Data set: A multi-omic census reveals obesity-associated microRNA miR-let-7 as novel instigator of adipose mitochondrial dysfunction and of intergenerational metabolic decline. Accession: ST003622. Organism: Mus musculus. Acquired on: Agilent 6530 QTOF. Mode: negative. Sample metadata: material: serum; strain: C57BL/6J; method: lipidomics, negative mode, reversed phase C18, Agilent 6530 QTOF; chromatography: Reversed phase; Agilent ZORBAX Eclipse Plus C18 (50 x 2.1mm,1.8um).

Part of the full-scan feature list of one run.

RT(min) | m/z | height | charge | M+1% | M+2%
6.18 | 253.033 | 1.8e3 | - | - | -
6.18 | 595.540 | 1.4e3 | - | - | -
6.18 | 931.624 | 1.2e3 | - | - | -
6.19 | 906.627 | 2.1e3 | 1 | 52 | 30
6.19 | 876.618 | 1.9e3 | 1 | 67 | -
6.19 | 269.246 | 1.8e3 | - | - | -
6.19 | 335.035 | 1.7e3 | - | - | -
6.19 | 171.132 | 1.3e3 | - | - | -
6.19 | 904.588 | 1.2e3 | 1 | 59 | -
6.19 | 212.102 | 1.2e3 | - | - | -
6.19 | 823.584 | 1.1e3 | - | - | -
6.19 | 702.542 | 3.2e3 | - | - | -
6.19 | 925.661 | 2.2e3 | - | - | -
6.19 | 353.212 | 1.3e3 | - | - | -
6.19 | 401.138 | 1.2e3 | - | - | -
6.20 | 772.587 | 2.5e3 | 1 | 53 | -
6.20 | 822.584 | 2.1e3 | 1 | 51 | -
6.20 | 195.084 | 1.5e3 | - | - | -
6.20 | 795.625 | 1.1e3 | - | - | -
6.21 | 223.140 | 1.9e3 | - | - | -
6.21 | 225.008 | 1.9e3 | - | - | -
6.21 | 1168.616 | 1.6e3 | 1 | 61 | -
6.22 | 1092.632 | 3.0e3 | 1 | 55 | 26
6.22 | 1004.611 | 2.5e3 | 1 | 56 | -
6.22 | 217.122 | 2.1e3 | - | - | -
6.22 | 832.605 | 1.8e3 | - | - | -
6.22 | 828.654 | 1.4e3 | 1 | 65 | -
6.22 | 752.550 | 1.4e3 | - | - | -
6.22 | 160.061 | 1.1e3 | - | - | -
6.24 | 830.629 | 2.4e3 | - | - | -
6.24 | 1086.616 | 2.2e3 | 1 | 61 | -
6.24 | 1174.633 | 1.5e3 | - | - | -
6.24 | 463.373 | 1.1e3 | - | - | -
6.24 | 375.179 | 3.0e3 | 1 | 29 | -
6.24 | 1034.647 | 1.7e3 | - | - | -
6.24 | 253.032 | 1.7e3 | - | - | -
6.24 | 221.004 | 1.3e3 | - | - | -
6.24 | 795.634 | 1.2e3 | - | - | -
6.24 | 667.514 | 1.1e3 | - | - | -
6.25 | 769.559 | 3.1e3 | 1 | 37 | -
6.25 | 409.310 | 1.5e3 | - | - | -
6.25 | 824.574 | 1.2e3 | - | - | -
6.26 | 952.661 | 3.0e3 | - | - | -
6.26 | 203.031 | 1.6e3 | - | - | -
6.26 | 172.031 | 1.3e3 | - | - | -
6.26 | 284.268 | 1.2e3 | - | - | -
6.26 | 365.032 | 1.2e3 | - | - | -
6.27 | 195.085 | 1.5e3 | - | - | -
6.27 | 796.626 | 1.2e3 | - | - | -
6.28 | 878.627 | 2.6e3 | 1 | 61 | -
6.28 | 335.034 | 1.8e3 | - | - | -
6.28 | 1033.681 | 1.7e3 | - | - | -
6.29 | 832.646 | 2.2e3 | - | - | -
6.29 | 171.096 | 1.8e3 | - | - | -
6.29 | 539.003 | 1.3e3 | - | - | -
6.30 | 253.033 | 1.8e3 | - | - | -
6.30 | 401.141 | 1.3e3 | - | - | -
6.30 | 417.032 | 1.2e3 | - | - | -
6.31 | 422.131 | 2.5e3 | - | - | -
6.31 | 388.030 | 1.9e3 | - | - | -
6.31 | 209.005 | 1.8e3 | - | - | -
6.31 | 151.000 | 1.8e3 | - | - | -
6.31 | 800.623 | 1.1e3 | 1 | 55 | -
6.33 | 790.595 | 3.0e3 | 1 | 58 | -
6.33 | 276.992 | 2.2e3 | - | - | -
6.33 | 121.032 | 1.9e3 | - | - | -
6.33 | 340.126 | 1.6e3 | - | - | -
6.33 | 824.630 | 1.5e3 | - | - | -
6.33 | 786.648 | 1.5e3 | 1 | 54 | -
6.33 | 463.377 | 1.4e3 | 1 | 47 | -
6.34 | 101.002 | 1.6e3 | - | - | -
6.34 | 374.993 | 1.9e3 | - | - | -
6.34 | 241.217 | 1.7e3 | - | - | -
6.34 | 786.642 | 1.3e3 | 1 | 61 | -
6.34 | 297.085 | 1.2e3 | - | - | -
6.35 | 291.181 | 2.7e3 | - | - | -
6.35 | 217.122 | 2.1e3 | - | - | -
6.35 | 352.211 | 1.7e3 | - | - | -
6.35 | 247.170 | 1.5e3 | - | - | -
6.35 | 219.006 | 1.2e3 | - | - | -
6.36 | 792.582 | 2.2e3 | - | - | -
6.36 | 1191.764 | 1.1e3 | - | - | -
6.37 | 808.547 | 2.9e3 | 1 | 50 | -
6.37 | 562.455 | 2.1e3 | - | - | -
6.37 | 1021.555 | 1.7e3 | - | - | -
6.37 | 822.635 | 1.3e3 | - | - | -
6.37 | 563.445 | 1.2e3 | - | - | -
6.37 | 397.229 | 1.1e3 | - | - | -
6.38 | 939.667 | 1.7e3 | - | - | -
6.38 | 1085.720 | 1.6e3 | 1 | 86 | -
6.38 | 1102.557 | 1.6e3 | 1 | 58 | -
6.38 | 910.524 | 1.3e3 | - | - | -
6.38 | 775.846 | 1.3e3 | - | - | -
6.39 | 291.199 | 3.1e3 | - | - | -
6.39 | 203.030 | 1.4e3 | - | - | -
6.39 | 1020.556 | 3.0e3 | - | - | -
6.39 | 916.583 | 1.3e3 | - | - | -
6.39 | 908.547 | 1.2e3 | - | - | -
6.39 | 1096.547 | 1.2e3 | 1 | 49 | -
6.40 | 900.663 | 1.7e3 | - | - | -
6.40 | 826.631 | 1.7e3 | - | - | -
6.40 | 910.533 | 1.4e3 | 1 | 59 | -
6.40 | 824.628 | 1.1e3 | - | - | -
6.41 | 826.609 | 1.8e3 | - | - | -
6.41 | 862.614 | 1.5e3 | 1 | 59 | -
6.41 | 269.244 | 1.4e3 | - | - | -
6.41 | 1115.678 | 1.2e3 | 1 | 92 | -
6.41 | 1014.540 | 1.1e3 | 1 | 67 | -
6.42 | 915.573 | 1.9e3 | - | - | -
6.42 | 886.539 | 1.7e3 | 1 | 70 | -
6.42 | 283.034 | 1.7e3 | - | - | -
6.42 | 225.012 | 1.4e3 | - | - | -
6.42 | 990.545 | 1.3e3 | 1 | 75 | -
6.42 | 1092.668 | 1.1e3 | - | - | -
6.43 | 810.564 | 3.1e3 | 1 | 57 | -
6.43 | 481.425 | 2.6e3 | - | - | -
6.43 | 531.441 | 1.6e3 | - | - | -
6.43 | 171.096 | 1.4e3 | - | - | -
6.43 | 812.656 | 1.3e3 | - | - | -
6.43 | 974.565 | 1.2e3 | 1 | 60 | -
6.43 | 397.225 | 1.2e3 | - | - | -
6.43 | 884.634 | 1.1e3 | - | - | -
6.43 | 996.555 | 2.8e3 | 1 | 65 | -
6.43 | 1078.557 | 1.3e3 | - | - | -
6.43 | 221.008 | 1.3e3 | - | - | -
6.44 | 892.580 | 1.4e3 | 1 | 60 | -
6.44 | 1117.686 | 1.1e3 | - | - | -
6.44 | 280.980 | 1.1e3 | - | - | -
6.45 | 1023.575 | 1.8e3 | 1 | 47 | -
6.45 | 1098.551 | 1.2e3 | 1 | 53 | -
6.45 | 912.542 | 1.2e3 | - | - | -
6.46 | 545.456 | 2.7e3 | 1 | 40 | -
6.46 | 277.185 | 2.6e3 | - | - | -
6.46 | 319.230 | 1.6e3 | - | - | -
6.46 | 1016.553 | 1.3e3 | 1 | 58 | -
6.47 | 305.216 | 3.1e3 | 1 | 29 | -
6.47 | 309.175 | 2.4e3 | - | - | -
6.47 | 353.205 | 1.8e3 | - | - | -
6.47 | 1104.577 | 1.7e3 | - | - | -
6.47 | 225.008 | 1.6e3 | - | - | -
6.47 | 852.632 | 1.5e3 | 1 | 72 | -
6.48 | 1022.572 | 3.1e3 | - | - | -
6.48 | 223.141 | 1.9e3 | - | - | -
6.48 | 600.512 | 1.5e3 | - | - | -
6.48 | 311.170 | 1.4e3 | - | - | -
6.48 | 197.964 | 1.1e3 | - | - | -
6.48 | 113.073 | 2.2e3 | - | - | -
6.48 | 340.125 | 1.7e3 | - | - | -
6.48 | 288.018 | 1.6e3 | - | - | -
6.48 | 499.170 | 1.6e3 | - | - | -
6.48 | 227.203 | 1.5e3 | - | - | -
6.48 | 888.566 | 1.1e3 | 1 | 65 | -
6.48 | 627.559 | 1.1e3 | - | - | -
6.49 | 916.570 | 2.8e3 | 1 | 49 | 28
6.49 | 998.567 | 2.0e3 | 1 | 59 | 46
6.49 | 667.594 | 1.2e3 | - | - | -
6.49 | 253.141 | 1.1e3 | - | - | -
6.50 | 800.561 | 3.0e3 | 1 | 50 | -
6.51 | 954.643 | 3.2e3 | 1 | 57 | -
6.51 | 1118.670 | 1.6e3 | - | - | -
6.51 | 297.084 | 1.1e3 | - | - | -
6.52 | 836.567 | 1.4e3 | - | - | -
6.52 | 1036.642 | 1.4e3 | - | - | -
6.52 | 423.147 | 1.2e3 | - | - | -
6.53 | 134.048 | 1.5e3 | - | - | -
6.53 | 932.698 | 1.3e3 | 1 | 78 | -
6.53 | 794.572 | 1.2e3 | 1 | 53 | -
6.53 | 403.003 | 1.2e3 | - | - | -
6.53 | 956.660 | 2.5e3 | 1 | 57 | -
6.53 | 212.102 | 1.3e3 | - | - | -
6.54 | 233.030 | 1.3e3 | - | - | -
6.54 | 842.984 | 1.2e3 | - | - | -
6.55 | 860.626 | 3.0e3 | - | - | -
6.55 | 818.607 | 2.9e3 | - | - | -
6.55 | 285.182 | 2.6e3 | 1 | 28 | -
6.55 | 179.058 | 2.3e3 | - | - | -
6.55 | 217.122 | 2.1e3 | - | - | -
6.55 | 563.466 | 1.5e3 | - | - | -
6.55 | 171.096 | 1.4e3 | - | - | -
6.55 | 221.002 | 1.3e3 | - | - | -
6.55 | 454.118 | 1.1e3 | - | - | -
6.56 | 276.991 | 2.4e3 | - | - | -
6.56 | 421.157 | 2.3e3 | - | - | -
6.56 | 155.006 | 1.9e3 | - | - | -
6.56 | 746.550 | 1.7e3 | 1 | 55 | -
6.56 | 1002.645 | 1.2e3 | - | - | -
6.57 | 978.642 | 1.6e3 | 1 | 81 | -
6.58 | 309.178 | 2.0e3 | - | - | -
6.58 | 862.637 | 1.9e3 | - | - | -
6.58 | 861.630 | 1.7e3 | - | - | -
6.58 | 802.578 | 1.9e3 | 1 | 51 | -
6.58 | 722.549 | 1.1e3 | - | - | -
6.58 | 219.006 | 1.1e3 | - | - | -
6.59 | 374.999 | 1.4e3 | - | - | -
6.59 | 297.082 | 1.2e3 | - | - | -
6.60 | 195.085 | 1.6e3 | - | - | -
6.60 | 821.632 | 1.5e3 | 1 | 68 | 56
6.60 | 591.462 | 1.1e3 | - | - | -
6.61 | 1091.681 | 2.2e3 | 1 | 62 | 37
6.61 | 771.634 | 2.2e3 | 1 | 58 | -
6.61 | 1003.660 | 1.9e3 | 1 | 69 | 28
6.61 | 821.626 | 1.5e3 | 1 | 70 | 58
6.61 | 1173.684 | 1.4e3 | 1 | 69 | -
6.61 | 702.544 | 1.3e3 | - | - | -
6.62 | 581.432 | 2.3e3 | 1 | 60 | 52
6.62 | 1085.667 | 1.4e3 | 1 | 72 | -
6.62 | 155.028 | 1.2e3 | - | - | -
6.62 | 1167.666 | 1.1e3 | - | - | -
6.63 | 422.135 | 2.8e3 | - | - | -
6.63 | 832.641 | 2.7e3 | - | - | -
6.63 | 705.560 | 1.3e3 | - | - | -
6.63 | 171.136 | 1.1e3 | - | - | -
6.64 | 888.660 | 1.5e3 | 1 | 48 | -
6.64 | 531.443 | 1.4e3 | 1 | 45 | -
6.65 | 269.245 | 1.5e3 | - | - | -
6.65 | 449.149 | 1.2e3 | - | - | -
6.65 | 838.636 | 1.1e3 | 1 | 53 | -
6.65 | 1011.676 | 1.1e3 | - | - | -
6.66 | 704.559 | 2.4e3 | - | - | -
6.66 | 155.001 | 2.0e3 | - | - | -
6.66 | 475.210 | 1.4e3 | - | - | -
6.66 | 956.687 | 1.1e3 | - | - | -
6.67 | 1029.680 | 2.0e3 | - | - | -
6.67 | 203.030 | 1.5e3 | - | - | -
6.67 | 1193.685 | 1.5e3 | - | - | -
6.67 | 914.657 | 2.8e3 | 1 | 60 | -
6.67 | 942.683 | 2.5e3 | 1 | 71 | -
6.67 | 197.050 | 2.4e3 | - | - | -
6.67 | 269.094 | 2.3e3 | - | - | -
6.67 | 804.612 | 2.2e3 | - | - | -
6.67 | 836.633 | 2.2e3 | 1 | 52 | -
6.67 | 890.687 | 1.7e3 | 1 | 64 | -
6.67 | 335.035 | 1.6e3 | - | - | -
6.67 | 423.136 | 1.2e3 | - | - | -
6.68 | 797.653 | 2.9e3 | - | - | -
6.68 | 910.659 | 2.8e3 | 1 | 55 | -
6.68 | 1199.702 | 2.1e3 | 1 | 61 | -
6.68 | 861.673 | 1.9e3 | - | - | -
6.68 | 1111.682 | 1.8e3 | 1 | 70 | 34
6.68 | 1281.704 | 1.3e3 | 1 | 65 | -
6.68 | 431.175 | 1.1e3 | - | - | -
6.69 | 1030.686 | 1.6e3 | 1 | 38 | -
6.69 | 930.657 | 1.3e3 | - | - | -
6.69 | 833.646 | 1.1e3 | - | - | -
6.69 | 719.527 | 1.1e3 | - | - | -
6.70 | 269.092 | 1.9e3 | - | - | -
6.70 | 788.561 | 1.7e3 | - | - | -
6.70 | 875.680 | 1.3e3 | - | - | -
6.70 | 297.085 | 1.3e3 | - | - | -
6.70 | 805.614 | 1.2e3 | - | - | -
6.71 | 400.147 | 3.1e3 | - | - | -
6.71 | 650.571 | 2.4e3 | - | - | -
6.71 | 884.664 | 1.4e3 | - | - | -
6.72 | 401.137 | 1.5e3 | - | - | -
6.72 | 241.215 | 1.2e3 | - | - | -
6.72 | 466.311 | 1.2e3 | - | - | -
6.72 | 929.663 | 1.1e3 | - | - | -
6.72 | 626.569 | 2.6e3 | 1 | 42 | -
6.72 | 818.590 | 1.7e3 | - | - | -
6.72 | 916.697 | 1.6e3 | - | - | -
6.72 | 212.099 | 1.5e3 | - | - | -
6.72 | 482.151 | 1.2e3 | - | - | -
6.73 | 886.692 | 2.7e3 | 1 | 59 | 47
6.73 | 908.656 | 2.7e3 | - | - | -
6.73 | 283.034 | 2.0e3 | - | - | -
6.73 | 221.001 | 1.3e3 | - | - | -
6.73 | 651.573 | 1.2e3 | - | - | -
6.74 | 858.643 | 1.8e3 | - | - | -
6.74 | 417.035 | 1.2e3 | - | - | -
6.75 | 862.653 | 2.8e3 | 1 | 65 | -
6.75 | 968.700 | 2.2e3 | 1 | 70 | -
6.75 | 832.654 | 2.1e3 | - | - | -
6.75 | 941.670 | 1.9e3 | - | - | -
6.75 | 843.651 | 1.4e3 | - | - | -
6.75 | 810.563 | 1.3e3 | 1 | 54 | -
6.75 | 301.008 | 1.1e3 | - | - | -
6.76 | 940.670 | 3.1e3 | 1 | 55 | -
6.76 | 909.663 | 1.8e3 | - | - | -
6.76 | 611.580 | 1.2e3 | - | - | -
6.77 | 936.675 | 1.8e3 | - | - | -
6.77 | 227.202 | 1.6e3 | - | - | -
6.77 | 889.674 | 1.3e3 | - | - | -
6.77 | 914.679 | 1.2e3 | - | - | -
6.77 | 646.549 | 1.1e3 | - | - | -
6.77 | 873.028 | 1.1e3 | - | - | -
6.77 | 430.156 | 1.3e3 | - | - | -
6.77 | 764.557 | 1.3e3 | - | - | -
6.77 | 640.585 | 1.3e3 | - | - | -
6.77 | 791.581 | 1.2e3 | - | - | -
6.78 | 610.576 | 2.4e3 | - | - | -
6.78 | 447.034 | 1.4e3 | - | - | -
6.78 | 760.564 | 1.4e3 | 1 | 64 | -
6.79 | 724.571 | 2.2e3 | 1 | 46 | -
6.79 | 499.172 | 2.1e3 | - | - | -
6.79 | 340.126 | 1.7e3 | - | - | -
6.79 | 983.010 | 1.2e3 | - | - | -
6.79 | 944.673 | 1.1e3 | - | - | -
6.80 | 790.575 | 2.5e3 | - | - | -
6.80 | 160.976 | 1.2e3 | - | - | -
6.80 | 868.639 | 1.1e3 | - | - | -
6.81 | 423.143 | 1.4e3 | - | - | -
6.81 | 912.671 | 1.2e3 | 1 | 62 | -
6.82 | 421.158 | 2.4e3 | - | - | -
6.82 | 666.602 | 2.3e3 | - | - | -
6.82 | 269.242 | 1.2e3 | - | - | -
6.82 | 812.578 | 2.2e3 | 1 | 60 | -
6.82 | 223.140 | 1.9e3 | - | - | -
6.82 | 202.032 | 1.2e3 | - | - | -
6.83 | 341.112 | 2.6e3 | - | - | -
6.83 | 766.573 | 1.6e3 | 1 | 65 | -
6.83 | 638.572 | 1.4e3 | - | - | -
6.83 | 311.168 | 1.3e3 | - | - | -
6.84 | 677.585 | 1.4e3 | 1 | 48 | -
6.85 | 396.393 | 2.4e3 | - | - | -
6.85 | 101.003 | 2.0e3 | - | - | -
6.85 | 269.088 | 1.9e3 | - | - | -
6.85 | 454.119 | 1.3e3 | - | - | -
6.85 | 857.674 | 1.3e3 | - | - | -
6.85 | 160.061 | 1.2e3 | - | - | -
6.86 | 875.662 | 2.9e3 | 1 | 48 | -
6.86 | 113.073 | 2.6e3 | - | - | -
6.87 | 676.585 | 2.8e3 | - | - | -
6.87 | 138.021 | 1.4e3 | - | - | -
6.87 | 861.659 | 1.2e3 | - | - | -
6.87 | 362.982 | 1.1e3 | - | - | -
6.87 | 223.186 | 1.1e3 | - | - | -
6.87 | 856.678 | 1.6e3 | - | - | -
6.87 | 477.391 | 1.5e3 | - | - | -
6.88 | 695.536 | 2.8e3 | - | - | -
6.88 | 325.184 | 1.2e3 | - | - | -
6.88 | 297.085 | 1.2e3 | - | - | -
6.89 | 623.571 | 1.9e3 | 1 | 44 | -
6.89 | 750.582 | 1.2e3 | - | - | -
6.90 | 636.595 | 1.1e3 | - | - | -
6.90 | 750.573 | 1.1e3 | - | - | -
6.91 | 696.605 | 2.6e3 | - | - | -
6.92 | 223.181 | 1.1e3 | - | - | -
6.92 | 160.976 | 1.2e3 | - | - | -
6.93 | 363.249 | 1.2e3 | - | - | -
6.94 | 241.217 | 1.4e3 | - | - | -
6.95 | 283.036 | 1.4e3 | - | - | -
6.95 | 221.003 | 1.3e3 | - | - | -
6.95 | 1023.698 | 1.1e3 | - | - | -
6.96 | 858.662 | 2.0e3 | - | - | -
6.96 | 906.666 | 1.7e3 | 1 | 61 | -
6.96 | 946.658 | 1.3e3 | 1 | 72 | -
6.96 | 664.584 | 1.3e3 | 1 | 50 | -
6.97 | 941.687 | 2.5e3 | - | - | -
6.97 | 1173.760 | 2.3e3 | - | - | -
6.97 | 664.591 | 1.2e3 | 1 | 51 | -
6.98 | 841.635 | 1.9e3 | - | - | -
6.98 | 1006.678 | 1.5e3 | - | - | -
6.98 | 905.698 | 1.5e3 | - | - | -
6.99 | 910.661 | 1.9e3 | 1 | 73 | -
6.99 | 280.980 | 1.2e3 | - | - | -
6.99 | 873.022 | 1.2e3 | - | - | -
7.00 | 217.121 | 2.2e3 | - | - | -
7.00 | 1174.764 | 1.9e3 | - | - | -
7.01 | 882.662 | 2.3e3 | 1 | 58 | -
7.01 | 421.160 | 1.8e3 | - | - | -
7.01 | 283.032 | 1.7e3 | - | - | -
7.01 | 850.652 | 1.7e3 | 1 | 53 | 54
7.01 | 240.097 | 1.1e3 | - | - | -
7.02 | 195.087 | 1.1e3 | - | - | -
7.03 | 101.000 | 1.7e3 | - | - | -
7.03 | 885.688 | 1.3e3 | 1 | 65 | -
7.04 | 855.675 | 1.7e3 | - | - | -
7.04 | 376.105 | 1.1e3 | - | - | -
7.05 | 867.650 | 1.4e3 | - | - | -
7.06 | 754.574 | 3.2e3 | 1 | 52 | -
7.06 | 884.664 | 1.8e3 | - | - | -
7.06 | 203.025 | 1.5e3 | - | - | -
7.06 | 972.670 | 1.2e3 | - | - | -
7.06 | 884.580 | 2.9e3 | 1 | 60 | -
7.06 | 155.001 | 2.0e3 | - | - | -
7.06 | 269.246 | 1.4e3 | - | - | -
7.06 | 983.009 | 1.2e3 | - | - | -
7.07 | 721.545 | 2.4e3 | 1 | 55 | -
7.07 | 936.672 | 1.4e3 | 1 | 55 | -
7.08 | 812.663 | 2.9e3 | 1 | 61 | -
7.08 | 653.492 | 1.1e3 | - | - | -
7.11 | 449.000 | 1.2e3 | - | - | -
7.11 | 838.594 | 2.2e3 | 1 | 45 | 52
7.12 | 794.613 | 1.9e3 | - | - | -
7.12 | 409.403 | 1.4e3 | - | - | -
7.13 | 309.175 | 2.6e3 | - | - | -
7.13 | 716.596 | 1.4e3 | - | - | -
7.13 | 829.603 | 1.4e3 | - | - | -
7.13 | 624.589 | 1.3e3 | - | - | -
7.13 | 195.082 | 1.2e3 | - | - | -
7.14 | 219.006 | 1.4e3 | - | - | -
7.14 | 288.020 | 1.4e3 | - | - | -
7.14 | 958.684 | 1.1e3 | - | - | -
7.15 | 880.666 | 1.7e3 | 1 | 68 | -
7.15 | 311.168 | 1.3e3 | - | - | -
7.15 | 225.010 | 1.2e3 | - | - | -
7.16 | 828.601 | 2.5e3 | - | - | -
7.16 | 1026.599 | 1.7e3 | - | - | -
7.16 | 1050.602 | 1.4e3 | 1 | 70 | -
7.16 | 171.099 | 1.2e3 | - | - | -
